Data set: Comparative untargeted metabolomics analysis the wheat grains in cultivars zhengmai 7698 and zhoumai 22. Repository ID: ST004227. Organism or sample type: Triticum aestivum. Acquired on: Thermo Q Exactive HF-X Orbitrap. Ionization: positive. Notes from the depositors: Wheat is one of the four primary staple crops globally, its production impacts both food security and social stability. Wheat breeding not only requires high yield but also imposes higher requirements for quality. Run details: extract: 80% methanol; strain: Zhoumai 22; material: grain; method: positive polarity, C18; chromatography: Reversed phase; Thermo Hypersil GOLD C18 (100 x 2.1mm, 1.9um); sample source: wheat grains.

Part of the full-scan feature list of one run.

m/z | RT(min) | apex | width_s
1197.628 | 9.21 | 1.2e7 | 5
674.443 | 9.21 | 1.1e7 | 6
288.652 | 9.21 | 9.8e6 | 5
869.975 | 9.21 | 9.4e6 | 4
1058.647 | 9.21 | 8.3e6 | 2
832.972 | 9.21 | 8.0e6 | 5
1095.647 | 9.21 | 7.4e6 | 4
1193.773 | 9.21 | 7.1e6 | 3
1323.884 | 9.21 | 6.1e6 | 6
564.304 | 9.21 | 5.4e6 | 7
968.103 | 9.21 | 5.2e6 | 4
1194.278 | 9.21 | 5.1e6 | 4
117.959 | 9.21 | 4.8e6 | 4
931.099 | 9.21 | 4.5e6 | 2
1393.884 | 9.21 | 4.2e6 | 3
281.644 | 9.21 | 3.9e6 | 6
1281.923 | 9.21 | 3.9e6 | 3
135.580 | 9.21 | 3.8e6 | 6
117.961 | 9.21 | 3.8e6 | 3
866.967 | 9.21 | 3.7e6 | 4
1062.155 | 9.22 | 1.5e7 | 4
271.658 | 9.22 | 1.1e7 | 5
903.969 | 9.22 | 8.8e6 | 4
607.301 | 9.22 | 7.8e6 | 5
1130.143 | 9.22 | 5.8e6 | 4
933.102 | 9.22 | 4.8e6 | 3
673.436 | 9.22 | 4.4e6 | 6
115.516 | 9.22 | 4.3e6 | 5
1265.616 | 9.22 | 4.2e6 | 3
135.577 | 9.22 | 4.2e6 | 6
531.324 | 9.23 | 1.2e7 | 5
671.435 | 9.23 | 9.3e6 | 9
670.427 | 9.23 | 6.3e6 | 6
542.272 | 9.24 | 2.1e7 | 6
559.131 | 9.24 | 1.8e7 | 5
1301.902 | 9.24 | 1.6e7 | 10
221.634 | 9.24 | 1.1e7 | 7
520.398 | 9.24 | 8.8e6 | 5
374.266 | 9.24 | 7.9e6 | 4
532.325 | 9.24 | 4.3e6 | 5
558.903 | 9.25 | 1.7e7 | 6
520.302 | 9.25 | 1.1e7 | 5
740.267 | 9.25 | 7.5e6 | 8
411.286 | 9.25 | 7.0e6 | 5
280.228 | 9.25 | 6.2e6 | 6
280.292 | 9.25 | 4.9e6 | 5
387.251 | 9.25 | 1.3e7 | 5
575.412 | 9.25 | 9.2e6 | 15
277.216 | 9.25 | 9.2e6 | 9
380.265 | 9.25 | 6.9e6 | 14
619.439 | 9.25 | 6.5e6 | 14
529.298 | 9.25 | 6.3e6 | 5
663.466 | 9.25 | 6.0e6 | 14
747.287 | 9.25 | 4.7e6 | 8
694.261 | 9.25 | 3.8e6 | 7
626.274 | 9.26 | 1.8e7 | 9
302.345 | 9.26 | 1.3e7 | 4
303.232 | 9.26 | 1.0e7 | 6
588.314 | 9.26 | 5.8e6 | 9
311.257 | 9.26 | 4.1e6 | 24
321.180 | 9.26 | 3.7e6 | 7
116.986 | 9.27 | 2.9e7 | 9
302.291 | 9.27 | 2.5e7 | 7
123.117 | 9.27 | 1.2e7 | 5
280.304 | 9.27 | 1.0e7 | 4
814.271 | 9.27 | 8.0e6 | 9
280.218 | 9.27 | 5.7e6 | 5
411.787 | 9.27 | 5.3e6 | 6
469.329 | 9.27 | 4.8e6 | 13
619.285 | 9.28 | 1.9e7 | 5
133.101 | 9.28 | 1.3e7 | 4
302.194 | 9.28 | 1.3e7 | 7
641.267 | 9.28 | 1.3e7 | 5
531.386 | 9.28 | 1.1e7 | 13
300.962 | 9.28 | 6.7e6 | 13
302.213 | 9.29 | 2.7e7 | 6
302.184 | 9.29 | 1.2e7 | 4
280.235 | 9.29 | 1.1e7 | 12
419.291 | 9.29 | 7.0e6 | 4
1027.581 | 9.29 | 5.4e6 | 6
397.310 | 9.30 | 8.7e6 | 4
559.906 | 9.30 | 6.7e6 | 4
368.209 | 9.30 | 6.0e6 | 12
301.075 | 9.30 | 4.6e6 | 90
707.491 | 9.30 | 3.8e6 | 11
302.143 | 9.31 | 1.3e7 | 4
620.289 | 9.31 | 5.5e6 | 6
133.101 | 9.32 | 2.1e7 | 3
302.576 | 9.32 | 6.9e6 | 10
280.208 | 9.32 | 5.5e6 | 5
280.173 | 9.32 | 5.0e6 | 4
279.972 | 9.32 | 5.0e6 | 7
438.220 | 9.32 | 5.0e6 | 11
302.283 | 9.32 | 2.9e7 | 7
487.361 | 9.32 | 1.4e7 | 14
433.232 | 9.32 | 1.3e7 | 4
221.637 | 9.32 | 1.3e7 | 14
280.298 | 9.32 | 1.2e7 | 3
336.747 | 9.32 | 1.1e7 | 4
579.496 | 9.32 | 1.0e7 | 9
292.263 | 9.32 | 9.8e6 | 11
167.143 | 9.32 | 8.8e6 | 12
425.266 | 9.32 | 8.4e6 | 4
616.004 | 9.32 | 7.9e6 | 3
151.112 | 9.32 | 7.9e6 | 11
280.180 | 9.32 | 7.8e6 | 13
185.173 | 9.32 | 7.4e6 | 11
566.243 | 9.32 | 5.3e6 | 4
239.220 | 9.32 | 4.8e6 | 10
436.283 | 9.32 | 4.7e6 | 5
164.151 | 9.32 | 3.8e6 | 8
128.107 | 9.33 | 2.1e7 | 6
135.117 | 9.33 | 2.0e7 | 9
114.092 | 9.33 | 1.5e7 | 12
439.237 | 9.33 | 1.0e7 | 4
562.529 | 9.33 | 8.4e6 | 9
366.222 | 9.33 | 6.7e6 | 12
525.880 | 9.33 | 6.1e6 | 4
502.291 | 9.33 | 4.9e6 | 5
745.476 | 9.33 | 4.9e6 | 4
211.189 | 9.33 | 4.8e6 | 11
131.086 | 9.33 | 4.0e6 | 13
993.648 | 9.33 | 3.8e6 | 16
123.081 | 9.33 | 3.8e6 | 9
280.240 | 9.34 | 2.5e7 | 5
189.164 | 9.34 | 2.1e7 | 12
313.273 | 9.34 | 1.6e7 | 6
105.070 | 9.34 | 1.3e7 | 10
168.138 | 9.34 | 1.1e7 | 11
165.127 | 9.34 | 1.1e7 | 11
219.211 | 9.34 | 1.0e7 | 12
627.494 | 9.34 | 9.3e6 | 11
263.254 | 9.34 | 9.2e6 | 11
151.148 | 9.34 | 8.0e6 | 12
137.096 | 9.34 | 6.4e6 | 13
225.204 | 9.34 | 5.6e6 | 12
117.070 | 9.34 | 5.5e6 | 3
140.107 | 9.34 | 4.5e6 | 13
634.230 | 9.34 | 4.1e6 | 4
161.133 | 9.35 | 2.6e7 | 11
163.148 | 9.35 | 2.0e7 | 12
262.253 | 9.35 | 1.6e7 | 10
179.180 | 9.35 | 1.5e7 | 12
302.180 | 9.35 | 1.3e7 | 4
181.159 | 9.35 | 1.2e7 | 11
302.329 | 9.35 | 1.1e7 | 4
125.096 | 9.35 | 5.9e6 | 12
616.503 | 9.35 | 5.7e6 | 15
319.194 | 9.35 | 4.9e6 | 6
1015.673 | 9.35 | 4.4e6 | 4
424.896 | 9.35 | 3.7e6 | 8
128.107 | 9.36 | 2.7e7 | 5
119.086 | 9.36 | 2.1e7 | 2
407.275 | 9.36 | 1.4e7 | 5
165.164 | 9.36 | 1.3e7 | 11
580.292 | 9.36 | 9.2e6 | 6
718.120 | 9.36 | 8.3e6 | 5
500.190 | 9.36 | 6.6e6 | 10
286.271 | 9.36 | 6.4e6 | 10
546.903 | 9.36 | 5.9e6 | 5
579.997 | 9.36 | 5.1e6 | 3
460.251 | 9.36 | 4.7e6 | 6
196.206 | 9.36 | 3.9e6 | 12
722.284 | 9.36 | 3.7e6 | 4
212.201 | 9.37 | 2.8e7 | 12
175.148 | 9.37 | 2.5e7 | 12
121.101 | 9.37 | 1.7e7 | 12
182.154 | 9.37 | 1.4e7 | 12
399.308 | 9.37 | 1.3e7 | 14
1279.916 | 9.37 | 1.1e7 | 5
498.346 | 9.37 | 1.0e7 | 5
154.123 | 9.37 | 9.2e6 | 8
1277.902 | 9.37 | 7.6e6 | 5
283.273 | 9.37 | 6.9e6 | 11
303.651 | 9.37 | 6.7e6 | 5
300.849 | 9.37 | 6.3e6 | 7
364.226 | 9.37 | 4.8e6 | 4
126.091 | 9.37 | 3.8e6 | 10
142.123 | 9.37 | 2.9e7 | 12
578.493 | 9.37 | 2.8e7 | 8
643.472 | 9.37 | 2.7e7 | 10
147.117 | 9.37 | 2.2e7 | 9
149.133 | 9.37 | 2.2e7 | 12
133.101 | 9.37 | 2.2e7 | 5
123.117 | 9.37 | 1.9e7 | 9
207.174 | 9.37 | 1.8e7 | 11
443.334 | 9.37 | 1.6e7 | 13
179.143 | 9.37 | 1.5e7 | 10
137.133 | 9.37 | 1.1e7 | 10
109.065 | 9.37 | 9.1e6 | 11
221.226 | 9.37 | 6.6e6 | 11
195.175 | 9.37 | 5.4e6 | 10
615.223 | 9.37 | 4.6e6 | 4
196.170 | 9.38 | 2.3e7 | 11
586.309 | 9.38 | 2.0e7 | 6
238.217 | 9.38 | 1.9e7 | 11
348.238 | 9.38 | 1.8e7 | 12
193.159 | 9.38 | 1.5e7 | 13
459.248 | 9.38 | 1.4e7 | 5
221.190 | 9.38 | 1.1e7 | 10
